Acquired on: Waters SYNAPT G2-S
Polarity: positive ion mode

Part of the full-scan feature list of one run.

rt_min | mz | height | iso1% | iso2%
8.45 | 526.394 | 2.5e3 | 35 | -
8.45 | 416.373 | 1.3e3 | - | -
8.45 | 810.426 | 5.3e2 | - | -
8.45 | 810.558 | 4.1e2 | - | -
8.47 | 227.201 | 4.9e3 | 19 | -
8.47 | 508.376 | 3.5e3 | - | -
8.47 | 283.224 | 2.5e3 | - | -
8.47 | 228.232 | 2.4e3 | - | -
8.47 | 766.535 | 7.0e2 | - | -
8.47 | 485.392 | 5.6e2 | - | -
8.47 | 449.264 | 4.7e2 | - | -
8.48 | 597.082 | 4.4e3 | - | -
8.48 | 358.368 | 2.7e3 | 27 | -
8.48 | 327.251 | 9.2e2 | - | -
8.48 | 324.327 | 6.4e2 | - | -
8.48 | 730.496 | 4.9e2 | 50 | -
8.48 | 349.294 | 4.6e2 | - | -
8.48 | 395.167 | 3.8e2 | - | -
8.50 | 634.451 | 1.7e3 | 37 | -
8.50 | 678.479 | 1.5e3 | 34 | -
8.50 | 642.443 | 9.0e2 | - | -
8.50 | 686.469 | 7.4e2 | 34 | -
8.50 | 722.507 | 6.8e2 | 72 | -
8.50 | 313.274 | 3.9e2 | - | -
8.52 | 590.426 | 3.2e3 | 37 | -
8.52 | 313.214 | 1.8e3 | 25 | -
8.52 | 369.383 | 1.8e3 | - | -
8.52 | 598.417 | 8.5e2 | - | -
8.52 | 329.188 | 6.8e2 | - | -
8.52 | 314.342 | 6.2e2 | - | -
8.52 | 812.447 | 5.9e2 | - | -
8.52 | 291.230 | 4.4e2 | - | -
8.52 | 529.371 | 4.2e2 | - | -
8.54 | 546.400 | 4.0e3 | 27 | -
8.54 | 502.374 | 3.3e3 | 22 | -
8.54 | 331.224 | 3.2e3 | - | -
8.54 | 375.251 | 1.6e3 | - | -
8.54 | 441.321 | 1.4e3 | 23 | -
8.54 | 485.347 | 8.4e2 | - | -
8.54 | 577.334 | 6.4e2 | - | -
8.54 | 499.411 | 5.1e2 | - | -
8.55 | 458.347 | 1.8e3 | - | -
8.55 | 397.294 | 1.1e3 | 29 | -
8.55 | 227.128 | 6.3e2 | - | -
8.55 | 391.224 | 6.2e2 | - | -
8.55 | 347.198 | 4.7e2 | - | -
8.59 | 588.362 | 1.0e3 | - | -
8.59 | 526.392 | 7.6e2 | - | -
8.59 | 366.240 | 5.5e2 | - | -
8.59 | 573.403 | 4.3e2 | - | -
8.60 | 350.265 | 1.4e3 | - | -
8.60 | 309.204 | 1.4e3 | - | -
8.60 | 595.375 | 6.3e2 | - | -
8.60 | 601.438 | 4.0e2 | - | -
8.63 | 363.250 | 2.5e3 | 17 | -
8.63 | 544.457 | 1.3e3 | - | -
8.63 | 379.224 | 1.3e3 | - | -
8.63 | 324.326 | 9.7e2 | - | -
8.63 | 335.127 | 6.5e2 | - | -
8.63 | 399.215 | 4.4e2 | - | -
8.65 | 524.370 | 3.5e3 | - | -
8.65 | 282.280 | 6.1e2 | - | -
8.65 | 496.378 | 4.0e2 | - | -
8.67 | 311.295 | 2.3e3 | - | -
8.67 | 592.398 | 1.2e3 | - | -
8.68 | 297.240 | 3.0e3 | 25 | -
8.68 | 820.601 | 8.3e2 | - | -
8.68 | 570.596 | 4.7e2 | - | -
8.68 | 397.272 | 3.8e2 | - | -
8.70 | 732.545 | 2.6e3 | - | -
8.70 | 228.232 | 9.4e2 | - | -
8.70 | 305.245 | 7.1e2 | 26 | -
8.72 | 688.520 | 3.6e3 | - | -
8.72 | 428.373 | 1.4e3 | - | -
8.72 | 311.256 | 1.1e3 | - | -
8.72 | 658.511 | 1.0e3 | - | -
8.72 | 369.348 | 9.0e2 | 30 | -
8.72 | 368.258 | 6.7e2 | - | -
8.72 | 554.392 | 5.7e2 | - | -
8.72 | 263.236 | 4.1e2 | - | -
8.74 | 312.362 | 7.9e3 | 24 | -
8.74 | 600.468 | 7.1e3 | 29 | -
8.74 | 644.495 | 3.8e3 | - | -
8.74 | 615.486 | 7.2e2 | - | -
8.75 | 400.378 | 3.5e3 | - | -
8.75 | 672.524 | 1.5e3 | 33 | -
8.75 | 606.411 | 1.5e3 | - | -
8.77 | 451.362 | 5.5e3 | 27 | -
8.77 | 546.352 | 2.4e3 | 36 | -
8.77 | 495.389 | 2.1e3 | - | -
8.77 | 562.327 | 1.7e3 | - | -
8.77 | 489.319 | 1.2e3 | - | -
8.77 | 792.595 | 1.1e3 | - | -
8.77 | 737.261 | 1.0e3 | - | -
8.77 | 465.379 | 8.1e2 | 36 | -
8.77 | 506.362 | 7.4e2 | - | -
8.79 | 297.240 | 7.4e3 | 20 | -
8.79 | 341.266 | 7.0e3 | 21 | -
8.79 | 424.363 | 6.7e3 | 28 | -
8.79 | 319.285 | 4.8e3 | 22 | -
8.79 | 451.364 | 3.2e3 | 47 | -
8.79 | 357.241 | 3.0e3 | - | -
8.79 | 151.097 | 2.8e3 | - | -
8.79 | 195.123 | 2.2e3 | - | -
8.79 | 385.293 | 2.2e3 | - | -
8.79 | 133.087 | 2.1e3 | - | -
8.79 | 401.267 | 1.7e3 | - | -
8.79 | 429.318 | 1.5e3 | - | -
8.79 | 445.293 | 1.2e3 | - | -
8.79 | 380.337 | 1.1e3 | - | -
8.79 | 429.260 | 1.1e3 | - | -
8.79 | 313.216 | 7.3e2 | - | -
8.79 | 621.365 | 3.9e2 | 39 | -
8.82 | 374.303 | 9.9e2 | - | -
8.82 | 563.206 | 5.8e2 | - | -
8.82 | 669.504 | 5.6e2 | - | -
8.84 | 383.364 | 9.3e2 | - | -
8.84 | 503.206 | 8.3e2 | - | -
8.84 | 365.137 | 7.1e2 | - | -
8.84 | 486.343 | 5.4e2 | - | -
8.84 | 354.285 | 4.1e2 | - | -
8.86 | 367.246 | 7.9e2 | - | -
8.86 | 383.360 | 7.2e2 | - | -
8.86 | 886.612 | 5.6e2 | - | -
8.86 | 842.587 | 4.3e2 | - | -
8.87 | 557.448 | 8.4e2 | 28 | -
8.87 | 547.231 | 7.7e2 | 33 | -
8.87 | 591.257 | 7.1e2 | - | -
8.87 | 409.292 | 4.1e2 | - | -
8.87 | 392.313 | 3.9e2 | - | -
8.90 | 662.437 | 1.6e3 | 31 | -
8.90 | 427.245 | 1.5e3 | - | -
8.90 | 754.529 | 1.2e3 | - | -
8.90 | 429.260 | 1.1e3 | - | -
8.90 | 445.230 | 7.8e2 | - | -
8.90 | 575.284 | 5.9e2 | - | -
8.90 | 583.326 | 5.6e2 | - | -
8.90 | 635.282 | 5.0e2 | - | -
8.90 | 487.230 | 4.8e2 | - | -
8.90 | 531.257 | 3.9e2 | - | -
8.90 | 517.368 | 3.9e2 | - | -
8.92 | 710.506 | 8.7e2 | - | -
8.94 | 311.256 | 6.2e3 | 22 | -
8.94 | 730.566 | 1.3e3 | 39 | -
8.94 | 327.230 | 1.2e3 | - | -
8.94 | 878.643 | 7.3e2 | - | -
8.94 | 445.221 | 5.5e2 | - | -
8.94 | 666.475 | 4.2e2 | - | -
8.95 | 161.060 | 1.7e3 | - | -
8.95 | 724.519 | 1.2e3 | 47 | -
8.95 | 834.616 | 1.1e3 | - | -
8.95 | 768.546 | 9.4e2 | 42 | -
8.95 | 339.158 | 5.2e2 | - | -
8.95 | 838.659 | 5.1e2 | - | -
8.95 | 909.701 | 4.9e2 | - | -
8.95 | 429.239 | 4.5e2 | - | -
8.97 | 746.561 | 2.1e3 | 32 | -
8.97 | 510.392 | 1.8e3 | 30 | -
8.97 | 790.590 | 1.7e3 | 45 | -
8.97 | 680.494 | 1.3e3 | 39 | -
8.97 | 636.469 | 9.3e2 | 57 | -
8.97 | 133.064 | 6.7e2 | - | -
8.97 | 483.178 | 6.5e2 | - | -
8.97 | 553.374 | 5.8e2 | - | -
8.97 | 597.398 | 5.7e2 | - | -
8.97 | 818.594 | 4.4e2 | - | -
8.97 | 307.262 | 4.3e2 | - | -
8.99 | 702.536 | 3.8e3 | 39 | -
8.99 | 473.309 | 7.1e2 | - | -
8.99 | 239.149 | 4.8e2 | - | -
8.99 | 619.443 | 4.1e2 | - | -
8.99 | 467.203 | 4.1e2 | - | -
8.99 | 387.138 | 4.1e2 | - | -
8.99 | 592.442 | 3.8e2 | - | -
9.01 | 658.510 | 4.4e3 | 41 | -
9.01 | 308.208 | 6.2e2 | - | -
9.01 | 194.118 | 4.2e2 | - | -
9.01 | 996.756 | 4.1e2 | - | -
9.02 | 256.264 | 6.4e3 | - | -
9.02 | 614.484 | 5.7e3 | 26 | -
9.02 | 823.315 | 7.9e2 | - | -
9.02 | 443.220 | 7.0e2 | - | -
9.02 | 776.534 | 6.6e2 | - | -
9.02 | 510.396 | 6.2e2 | - | -
9.02 | 383.364 | 6.0e2 | - | -
9.02 | 584.475 | 5.3e2 | - | -
9.02 | 399.250 | 4.0e2 | - | -
9.04 | 526.431 | 8.2e3 | 24 | -
9.04 | 570.458 | 5.5e3 | 28 | -
9.04 | 509.405 | 1.2e3 | - | -
9.04 | 550.420 | 6.0e2 | - | -
9.04 | 550.342 | 5.0e2 | - | -
9.04 | 575.244 | 5.0e2 | - | -
9.04 | 719.532 | 3.9e2 | - | -
9.06 | 377.326 | 8.2e3 | 23 | -
9.06 | 482.405 | 7.5e3 | 31 | -
9.06 | 421.352 | 7.2e3 | 28 | -
9.06 | 438.379 | 4.6e3 | 29 | -
9.06 | 465.379 | 2.8e3 | - | -
9.06 | 171.138 | 1.6e3 | - | -
9.06 | 443.335 | 9.5e2 | - | -
9.06 | 399.309 | 8.7e2 | - | -
9.06 | 459.308 | 8.2e2 | - | -
9.06 | 415.281 | 6.9e2 | - | -
9.06 | 584.489 | 5.1e2 | - | -
9.06 | 489.279 | 5.0e2 | - | -
9.06 | 371.163 | 4.7e2 | - | -
9.06 | 391.281 | 4.2e2 | - | -
9.07 | 741.231 | 2.5e3 | - | -
9.07 | 333.300 | 2.1e3 | - | -
9.07 | 355.282 | 2.0e3 | - | -
9.07 | 151.097 | 1.4e3 | - | -
9.07 | 371.256 | 1.1e3 | - | -
9.07 | 539.378 | 1.0e3 | - | -
9.07 | 437.287 | 8.4e2 | - | -
9.07 | 577.445 | 4.8e2 | - | -
9.07 | 733.516 | 4.6e2 | - | -
9.09 | 270.279 | 6.0e3 | - | -
9.09 | 788.610 | 1.8e3 | 36 | -
9.09 | 480.330 | 8.5e2 | - | -
9.09 | 350.255 | 8.1e2 | - | -
9.09 | 638.387 | 7.8e2 | - | -
9.09 | 594.369 | 6.7e2 | - | -
9.09 | 882.683 | 5.9e2 | - | -
9.09 | 614.476 | 5.4e2 | - | -
9.09 | 598.455 | 4.3e2 | - | -
9.09 | 283.175 | 4.0e2 | - | -
9.11 | 279.093 | 2.4e3 | - | -
9.11 | 864.681 | 2.0e3 | 67 | -
9.11 | 282.279 | 1.4e3 | - | -
9.11 | 952.729 | 1.0e3 | - | -
9.11 | 236.169 | 7.9e2 | - | -
9.11 | 578.659 | 6.2e2 | 55 | -
9.11 | 484.255 | 5.2e2 | - | -
9.11 | 733.549 | 4.4e2 | - | -
9.11 | 199.181 | 4.2e2 | - | -
9.11 | 251.047 | 4.2e2 | - | -
9.11 | 545.459 | 4.1e2 | - | -
9.11 | 481.313 | 3.8e2 | - | -
9.13 | 793.594 | 3.5e3 | 35 | 12
9.13 | 397.379 | 2.2e3 | - | -
9.13 | 814.573 | 1.6e3 | 67 | -
9.13 | 355.287 | 1.4e3 | 18 | -
9.13 | 325.212 | 1.2e3 | - | -
9.13 | 830.546 | 7.3e2 | 45 | -
9.13 | 327.253 | 7.2e2 | - | -
9.13 | 818.358 | 5.9e2 | - | -
9.13 | 594.413 | 5.8e2 | - | -
9.13 | 719.519 | 5.8e2 | - | -
9.13 | 691.511 | 5.0e2 | - | -
9.13 | 535.251 | 4.6e2 | - | -
9.13 | 149.023 | 4.0e2 | - | -
9.13 | 513.384 | 3.8e2 | - | -
9.14 | 451.303 | 8.5e2 | - | -
9.14 | 376.319 | 8.4e2 | - | -
9.14 | 489.288 | 6.4e2 | - | -
9.14 | 794.590 | 6.0e2 | - | -
9.14 | 463.302 | 5.7e2 | - | -
9.14 | 467.275 | 5.4e2 | - | -
9.17 | 340.394 | 1.7e3 | - | -
9.17 | 591.217 | 1.0e3 | 57 | -
9.17 | 429.240 | 6.0e2 | - | -
9.17 | 427.305 | 5.6e2 | - | -
9.17 | 953.738 | 5.4e2 | 43 | -
9.17 | 633.508 | 5.1e2 | - | -
9.17 | 607.460 | 4.7e2 | - | -
9.17 | 704.546 | 4.3e2 | - | -
9.17 | 717.503 | 4.2e2 | - | -
9.17 | 775.616 | 3.9e2 | - | -
9.17 | 649.479 | 3.8e2 | - | -
9.19 | 325.271 | 2.9e3 | 26 | -
9.19 | 357.212 | 8.5e2 | - | -
9.19 | 953.729 | 6.9e2 | 33 | -
9.19 | 457.292 | 6.2e2 | - | -
9.19 | 341.245 | 6.1e2 | - | -
9.19 | 462.289 | 5.6e2 | - | -
9.19 | 782.596 | 5.2e2 | 73 | -
9.21 | 732.508 | 1.1e3 | - | -
9.21 | 838.661 | 1.1e3 | - | -
9.21 | 575.102 | 1.0e3 | - | -
9.21 | 832.599 | 9.0e2 | - | -
9.21 | 849.638 | 7.7e2 | - | -
9.21 | 882.690 | 6.1e2 | 75 | -
9.21 | 876.623 | 4.9e2 | 86 | -
9.21 | 686.557 | 4.5e2 | - | -
9.21 | 639.490 | 4.5e2 | - | -
9.21 | 654.602 | 4.4e2 | - | -
9.21 | 355.071 | 4.2e2 | - | -
9.21 | 371.102 | 4.2e2 | - | -
9.22 | 804.603 | 3.0e3 | - | -
9.22 | 614.490 | 4.8e2 | - | -
9.24 | 760.579 | 4.0e3 | - | -
9.24 | 744.546 | 2.8e3 | 45 | 17
9.24 | 788.572 | 1.9e3 | 46 | 27
9.24 | 381.277 | 1.2e3 | - | -
9.24 | 386.399 | 7.8e2 | - | -
9.24 | 397.252 | 6.6e2 | - | -
9.24 | 441.322 | 5.8e2 | - | -
9.24 | 485.344 | 5.5e2 | - | -
9.24 | 665.389 | 4.3e2 | - | -
9.26 | 716.552 | 4.4e3 | 46 | -
9.26 | 700.521 | 3.1e3 | 45 | -
9.26 | 612.468 | 2.3e3 | 37 | -
9.26 | 902.639 | 1.6e3 | 70 | -
9.26 | 846.653 | 1.5e3 | 55 | -
9.26 | 568.440 | 1.0e3 | 39 | -
9.26 | 545.343 | 7.1e2 | - | -
9.26 | 734.523 | 4.4e2 | - | -
9.27 | 628.499 | 7.7e3 | 32 | -
9.27 | 672.526 | 4.4e3 | 38 | -
9.27 | 858.612 | 3.4e3 | 53 | 15
9.27 | 656.494 | 3.1e3 | 33 | -
9.27 | 283.264 | 1.9e3 | 17 | -
9.27 | 529.371 | 1.6e3 | - | -
9.27 | 589.371 | 1.1e3 | - | -
9.27 | 946.668 | 7.4e2 | - | -
9.27 | 661.450 | 7.1e2 | - | -
9.27 | 411.394 | 6.9e2 | - | -
9.27 | 551.415 | 6.8e2 | - | -
9.27 | 677.421 | 6.6e2 | 44 | -
9.27 | 639.466 | 6.3e2 | - | -
9.27 | 721.449 | 4.4e2 | - | -
9.27 | 622.469 | 4.4e2 | - | -
9.29 | 770.562 | 8.7e3 | 45 | -
9.29 | 814.588 | 6.5e3 | 47 | 16
9.29 | 858.618 | 3.4e3 | 52 | 15
9.29 | 908.702 | 1.8e3 | 60 | -
9.29 | 250.178 | 1.3e3 | - | -
9.29 | 633.398 | 1.1e3 | 28 | -
9.29 | 573.398 | 1.0e3 | - | -
9.29 | 522.383 | 9.5e2 | - | -
9.29 | 835.513 | 8.3e2 | - | -
9.29 | 617.424 | 8.2e2 | - | -
9.29 | 424.283 | 6.2e2 | - | -
9.29 | 266.172 | 5.6e2 | - | -
9.29 | 870.649 | 5.5e2 | - | -
9.29 | 952.742 | 5.3e2 | - | -
9.29 | 733.523 | 4.1e2 | - | -
9.29 | 172.095 | 3.9e2 | - | -
9.31 | 540.447 | 7.7e3 | 32 | -
9.31 | 496.421 | 6.3e3 | 20 | -
9.31 | 864.676 | 2.5e3 | - | -
9.31 | 479.394 | 2.1e3 | 25 | -
9.31 | 747.465 | 1.7e3 | 40 | -
9.31 | 665.490 | 1.4e3 | - | -
9.31 | 550.431 | 1.1e3 | - | -
9.31 | 523.419 | 1.0e3 | 40 | -
9.31 | 731.491 | 8.2e2 | - | -
9.31 | 753.533 | 6.6e2 | - | -
9.31 | 561.369 | 6.5e2 | - | -
9.31 | 754.539 | 5.9e2 | - | -
9.31 | 777.541 | 4.0e2 | - | -
9.31 | 179.065 | 3.9e2 | - | -
9.33 | 638.484 | 8.4e3 | 38 | 9
9.33 | 435.368 | 6.3e3 | 30 | -
9.33 | 555.386 | 4.4e3 | - | -
9.33 | 309.279 | 4.3e3 | 21 | -
9.33 | 452.394 | 4.2e3 | 31 | -
9.33 | 594.458 | 4.1e3 | 37 | 8
9.33 | 347.316 | 3.9e3 | - | -
9.33 | 571.360 | 2.9e3 | 27 | -
9.33 | 325.271 | 2.6e3 | - | -
9.33 | 369.297 | 2.4e3 | - | -
9.33 | 385.272 | 2.2e3 | - | -
9.33 | 703.439 | 2.1e3 | 40 | -
9.33 | 151.097 | 1.9e3 | - | -
9.33 | 511.361 | 1.9e3 | - | -
9.33 | 429.296 | 1.5e3 | - | -
9.33 | 413.325 | 1.3e3 | - | -
9.33 | 709.509 | 1.1e3 | 52 | -
9.33 | 533.403 | 1.1e3 | 52 | -
9.33 | 791.491 | 9.8e2 | 54 | -
9.33 | 522.596 | 6.6e2 | - | -
9.33 | 489.282 | 6.0e2 | - | -
9.33 | 239.149 | 4.9e2 | - | -
9.33 | 885.607 | 4.4e2 | - | -
9.34 | 599.413 | 4.9e3 | 40 | -
9.34 | 577.431 | 4.2e3 | 24 | -
9.34 | 615.386 | 4.1e3 | 24 | 18
9.34 | 621.456 | 3.4e3 | 24 | 9
9.34 | 659.413 | 3.1e3 | 42 | 15
9.34 | 643.440 | 2.5e3 | 43 | -
9.34 | 665.481 | 1.4e3 | 51 | -
9.34 | 473.307 | 1.1e3 | - | -
9.34 | 687.466 | 1.1e3 | - | -
9.34 | 458.472 | 1.0e3 | - | -
9.34 | 688.472 | 9.0e2 | - | -
9.34 | 733.532 | 6.4e2 | - | -
9.34 | 731.497 | 6.0e2 | - | -
9.34 | 561.360 | 4.2e2 | - | -
9.36 | 689.483 | 7.7e2 | - | -
9.36 | 839.665 | 6.5e2 | - | -
9.36 | 866.683 | 4.8e2 | - | -
9.36 | 649.483 | 4.1e2 | - | -
9.38 | 301.075 | 5.4e2 | - | -
9.38 | 393.297 | 4.5e2 | - | -
9.38 | 335.168 | 4.4e2 | - | -
9.39 | 691.486 | 7.7e2 | - | -
9.41 | 794.634 | 1.2e3 | 49 | -
9.41 | 905.697 | 1.1e3 | 38 | -
